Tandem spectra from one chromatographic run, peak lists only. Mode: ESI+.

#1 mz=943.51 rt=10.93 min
173.54|0.57
173.55|0.30
290.50|0.21
311.57|0.24
382.64|0.14
619.09|1.00
620.09|0.86
781.30|0.36
782.31|0.55
943.51|0.71

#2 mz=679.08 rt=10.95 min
125.22|0.09
170.29|0.09
173.54|0.46
213.32|0.22
231.35|0.26
251.45|0.20
325.56|0.22
481.79|1.00
482.80|0.25
516.90|0.08

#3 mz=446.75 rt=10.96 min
95.18|0.01
136.20|1.00
136.25|0.10
137.20|0.04
153.28|0.01
173.54|0.02
279.51|0.04
414.70|0.02
446.76|0.75
446.81|0.20

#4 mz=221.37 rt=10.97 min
69.14|0.04
109.17|0.03
119.20|0.06
123.20|0.05
133.23|0.12
151.23|0.13
161.29|0.36
173.54|0.07
179.32|0.04
221.37|1.00

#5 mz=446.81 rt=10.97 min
109.21|0.02
136.20|1.00
136.25|0.17
137.19|0.02
137.20|0.05
173.54|0.04
279.51|0.03
446.76|0.58
446.81|0.38
446.84|0.02

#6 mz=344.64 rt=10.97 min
87.13|0.03
107.19|0.03
127.24|0.17
155.26|0.13
165.29|0.05
173.54|0.04
199.29|0.03
283.56|0.03
285.44|0.03
344.64|1.00

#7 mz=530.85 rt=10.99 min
173.54|0.52
176.26|0.08
217.31|0.06
218.35|0.07
220.29|0.11
262.38|1.00
263.38|0.20
351.60|0.08
530.85|0.62
530.90|0.06

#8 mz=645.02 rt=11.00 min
85.11|0.08
91.13|0.08
95.18|0.07
145.19|0.09
173.54|0.14
211.42|0.26
285.53|1.00
286.53|0.16
303.55|0.60
304.56|0.10

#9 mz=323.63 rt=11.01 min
59.11|0.06
109.21|0.07
115.19|0.09
173.55|0.08
237.47|0.06
273.46|0.10
291.48|0.23
292.49|0.08
323.54|0.13
323.63|1.00

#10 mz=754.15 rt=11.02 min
135.25|0.12
146.85|0.16
146.85|0.13
173.54|0.21
303.63|0.11
313.58|0.32
493.88|0.36
509.78|0.12
754.15|1.00
754.22|0.13

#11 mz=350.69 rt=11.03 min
72.15|0.28
86.18|0.40
109.21|0.09
173.54|0.31
179.28|0.08
196.40|0.27
210.43|0.11
332.55|0.17
350.59|0.07
350.69|1.00

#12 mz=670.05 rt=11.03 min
121.22|0.12
135.25|0.13
145.19|0.09
163.22|0.09
219.43|0.34
237.46|0.76
255.48|0.15
311.57|0.88
329.60|1.00
670.05|0.34

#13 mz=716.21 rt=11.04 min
137.18|0.68
173.54|0.06
173.55|0.16
387.62|0.14
415.68|0.18
416.69|0.03
419.68|0.09
433.71|0.05
447.74|0.05
716.21|1.00

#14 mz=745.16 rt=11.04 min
125.22|0.22
173.54|0.19
173.55|0.20
189.30|0.28
227.35|0.98
245.38|0.93
313.59|1.00
314.59|0.28
483.85|0.93
484.86|0.34

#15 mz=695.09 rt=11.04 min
81.15|0.17
135.25|0.17
173.54|0.23
243.45|0.30
261.48|1.00
262.48|0.23
335.59|0.17
353.62|0.77
354.62|0.21
509.78|0.19

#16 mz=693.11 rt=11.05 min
141.23|0.13
173.54|0.17
227.35|0.21
245.38|0.19
251.45|0.17
325.56|0.26
495.82|1.00
496.83|0.35
530.93|0.15
693.15|0.19

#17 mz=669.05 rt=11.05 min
81.15|0.18
95.18|0.20
109.21|0.18
151.30|0.14
217.41|0.88
235.44|1.00
309.55|0.30
327.58|0.54
401.58|0.23
509.78|0.32

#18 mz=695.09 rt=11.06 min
173.54|0.65
173.55|0.83
227.35|0.30
245.38|0.28
246.39|0.30
312.57|0.31
429.60|0.64
482.83|0.41
509.78|1.00
511.79|0.30

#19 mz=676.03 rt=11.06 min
173.54|0.15
173.55|0.13
266.55|0.04
482.94|0.27
496.86|0.07
500.96|0.14
513.81|0.15
514.81|0.03
676.03|1.00
676.09|0.06

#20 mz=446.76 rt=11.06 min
71.16|0.02
95.18|0.02
136.20|1.00
136.25|0.10
137.20|0.03
141.27|0.02
173.54|0.03
183.32|0.02
446.76|0.68
446.81|0.22

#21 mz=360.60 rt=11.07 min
95.18|0.09
113.17|1.00
123.20|0.21
141.23|0.13
151.23|0.11
173.54|0.11
187.28|0.14
329.52|0.20
360.65|0.46
360.68|0.34

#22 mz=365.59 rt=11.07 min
83.17|0.05
86.18|0.08
106.98|0.04
109.21|0.04
196.40|0.17
197.40|0.14
365.56|0.54
365.59|1.00
365.62|0.06
365.72|0.39

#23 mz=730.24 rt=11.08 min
137.18|0.73
152.21|0.38
173.54|0.31
173.55|0.52
415.68|0.27
433.71|0.21
462.77|0.10
469.78|0.12
730.13|0.40
730.24|1.00

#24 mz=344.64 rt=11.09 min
95.18|0.03
127.24|0.03
154.28|0.03
155.26|0.03
165.29|0.03
173.54|0.03
173.54|0.11
173.55|0.03
281.15|0.03
344.64|1.00

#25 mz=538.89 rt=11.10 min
95.18|0.17
151.30|0.12
173.55|0.17
217.41|0.75
218.41|0.14
235.44|1.00
236.44|0.13
309.55|0.32
327.58|0.57
328.58|0.20

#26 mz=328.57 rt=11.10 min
81.15|0.06
95.18|0.07
109.21|0.24
125.22|0.07
127.24|0.09
135.25|0.06
141.23|0.08
251.45|0.23
283.51|0.06
328.63|1.00

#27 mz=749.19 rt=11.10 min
173.54|0.15
173.55|0.28
211.30|0.15
245.38|0.31
251.45|0.16
301.46|0.43
325.56|0.39
523.88|0.86
551.90|1.00
552.91|0.42

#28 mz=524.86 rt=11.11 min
81.15|0.04
95.18|0.05
109.21|0.04
173.55|0.04
207.42|0.05
217.41|0.07
235.44|0.16
253.47|0.07
327.58|1.00
328.58|0.31

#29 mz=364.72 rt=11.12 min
86.18|0.32
89.15|0.09
135.21|0.07
151.25|0.09
173.54|0.12
196.40|0.78
210.43|0.22
364.58|0.06
364.61|0.19
364.72|1.00

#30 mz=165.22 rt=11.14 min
77.12|0.02
79.13|0.03
92.12|0.01
95.14|0.05
107.12|0.10
122.16|0.21
135.18|0.03
150.18|0.16
165.22|1.00
165.29|0.03

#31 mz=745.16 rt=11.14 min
125.22|0.19
171.27|0.19
189.30|0.27
227.35|1.00
245.38|0.95
246.39|0.14
313.58|0.96
314.59|0.23
483.85|0.95
484.85|0.37

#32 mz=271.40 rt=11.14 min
173.54|0.11
197.33|0.08
201.29|0.09
225.35|0.31
229.31|0.14
230.48|0.16
243.38|0.04
253.37|0.44
256.36|0.07
271.40|1.00

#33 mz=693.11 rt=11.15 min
125.22|0.14
155.26|0.05
189.30|0.10
227.35|0.29
233.42|0.06
245.38|0.27
251.45|0.25
325.56|0.24
495.82|1.00
496.83|0.39

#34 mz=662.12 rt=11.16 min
124.24|0.02
152.26|0.02
187.33|0.02
226.37|0.03
261.44|0.02
313.58|0.10
314.59|0.02
499.91|0.31
500.91|0.10
662.12|1.00

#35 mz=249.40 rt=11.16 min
81.15|0.07
95.18|0.07
113.14|0.08
121.22|0.17
175.25|0.11
179.25|0.56
193.28|0.07
213.34|0.07
231.37|1.00
249.40|0.80

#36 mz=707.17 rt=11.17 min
154.28|0.20
172.30|0.11
173.54|0.25
196.33|0.10
306.50|0.15
313.59|0.17
484.88|0.12
544.96|0.98
545.97|0.44
707.18|1.00

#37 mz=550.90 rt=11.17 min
81.15|0.04
95.18|0.04
109.21|0.04
183.32|0.12
251.49|0.08
261.48|0.04
279.51|0.16
353.62|1.00
354.62|0.38
371.65|0.07

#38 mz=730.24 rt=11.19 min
137.18|0.70
152.21|0.08
173.54|0.09
173.55|0.35
415.69|0.18
433.71|0.28
434.72|0.06
469.82|0.06
730.13|0.22
730.24|1.00

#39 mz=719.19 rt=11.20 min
173.54|0.70
184.32|0.74
300.48|0.42
313.59|1.00
314.59|0.17
521.83|0.12
538.95|0.51
556.98|0.30
557.98|0.19
719.21|0.14

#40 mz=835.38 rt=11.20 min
156.26|0.09
173.54|0.21
173.55|0.07
174.29|0.27
313.58|0.17
583.02|0.08
601.04|0.08
673.17|0.31
674.18|0.16
835.39|1.00

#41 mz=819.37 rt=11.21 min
140.25|0.15
173.54|0.89
173.55|0.14
567.00|0.28
568.01|0.16
639.13|0.11
657.16|0.18
658.16|0.14
802.35|0.12
819.37|1.00

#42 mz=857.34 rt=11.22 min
173.54|0.20
227.35|0.19
245.38|0.25
311.57|0.54
312.57|0.23
314.59|0.17
327.58|0.15
497.84|1.00
498.84|0.47
857.39|0.41

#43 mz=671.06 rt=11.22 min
85.11|0.14
121.22|0.15
135.25|0.15
219.43|0.41
237.46|0.87
238.46|0.14
311.57|0.85
312.57|0.16
329.59|1.00
330.60|0.21

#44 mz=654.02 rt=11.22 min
121.22|0.17
135.25|0.20
163.22|0.17
173.54|0.38
219.43|0.48
237.46|1.00
238.46|0.15
311.57|0.78
329.60|0.75
330.60|0.19

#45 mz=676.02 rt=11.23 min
173.54|0.02
482.94|0.03
496.86|0.01
500.96|0.02
513.81|0.12
514.82|0.04
676.03|1.00
676.14|0.01
676.16|0.01

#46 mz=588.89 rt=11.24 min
81.15|0.05
95.18|0.08
109.21|0.05
173.54|0.14
217.41|0.09
235.44|0.08
327.58|1.00
328.58|0.23
553.82|0.17
554.82|0.05

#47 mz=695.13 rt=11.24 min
173.54|0.16
189.30|0.12
227.35|0.34
245.38|0.45
271.50|0.26
327.58|0.57
328.58|0.13
497.84|1.00
498.85|0.38
532.93|0.12

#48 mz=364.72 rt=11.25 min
72.15|0.07
86.18|0.72
87.19|0.03
89.15|0.03
193.31|0.03
196.40|0.12
197.39|0.03
210.39|0.09
210.43|0.25
364.72|1.00

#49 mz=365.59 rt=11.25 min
72.15|0.03
86.18|0.13
87.19|0.03
173.54|0.04
193.31|0.03
210.43|0.03
211.43|0.04
365.55|0.02
365.59|1.00
365.72|0.30

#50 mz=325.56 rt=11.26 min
81.15|0.43
93.16|0.26
95.18|0.38
97.20|0.27
109.21|0.31
121.22|0.30
125.22|1.00
205.40|0.27
251.45|0.67
325.56|0.91

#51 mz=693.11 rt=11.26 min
173.55|0.19
184.26|0.19
189.30|0.06
205.40|0.17
227.35|0.31
245.38|0.25
251.45|0.08
325.56|0.20
495.82|1.00
496.83|0.39

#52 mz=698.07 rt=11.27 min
117.17|0.16
311.57|0.07
355.64|0.28
356.64|0.07
429.60|0.07
482.83|0.07
509.78|0.13
511.79|0.08
536.93|0.10
698.07|1.00

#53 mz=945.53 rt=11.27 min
290.50|0.22
308.53|0.13
313.58|0.18
314.59|0.07
382.64|0.10
621.11|0.92
622.11|1.00
783.32|0.34
784.32|0.59
945.53|0.40

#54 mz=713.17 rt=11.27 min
117.17|0.45
137.18|0.71
173.54|0.10
173.55|0.12
355.64|1.00
356.64|0.29
405.65|0.09
419.68|0.14
433.71|0.11
447.74|0.08

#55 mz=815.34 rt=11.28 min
173.54|0.32
304.49|0.18
313.58|0.09
322.52|0.08
396.63|0.09
635.10|0.28
636.10|0.12
653.13|0.69
654.13|0.49
815.34|1.00

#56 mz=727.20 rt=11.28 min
173.54|0.39
227.35|0.04
234.38|0.22
252.41|0.10
313.59|0.21
314.59|0.05
326.52|0.12
564.99|0.95
565.99|0.47
727.21|1.00

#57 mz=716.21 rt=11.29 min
117.17|0.06
137.18|0.87
173.54|0.08
355.64|0.09
356.64|0.20
405.65|0.06
419.68|0.13
433.71|0.11
447.74|0.13
716.22|1.00

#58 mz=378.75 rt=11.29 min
100.21|0.28
173.54|0.13
196.40|0.68
210.43|0.23
245.36|0.16
285.43|0.23
301.48|0.38
329.50|0.24
347.53|0.40
378.75|1.00

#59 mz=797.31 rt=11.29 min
173.54|0.20
313.58|0.05
322.52|0.09
617.07|0.27
618.07|0.15
635.10|0.10
636.10|0.09
779.28|0.12
780.29|0.10
797.31|1.00

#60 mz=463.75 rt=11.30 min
69.10|0.31
70.11|0.06
135.25|0.04
153.19|1.00
155.22|0.08
156.23|0.05
173.54|0.08
279.51|0.09
431.69|0.17
463.75|0.37

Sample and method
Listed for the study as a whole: Synechococcus, environmental samples
MS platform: Orbitrap ID-X
Study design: Interlaboratory comparison of LC-MS analysis of marine dissolved organic matter and algal extracts. Samples include algal extracts (A), a mixture (M), and dilutions/mixtures thereof, with blanks and QC mixes measured in triplicate in positive mode.
This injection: extract: PPL solid-phase extraction; material: algal extract; method: Orbitrap ID-X, positive mode, MS2
Study: DOM Interlab-LCMS 2021 - lab13
Accession: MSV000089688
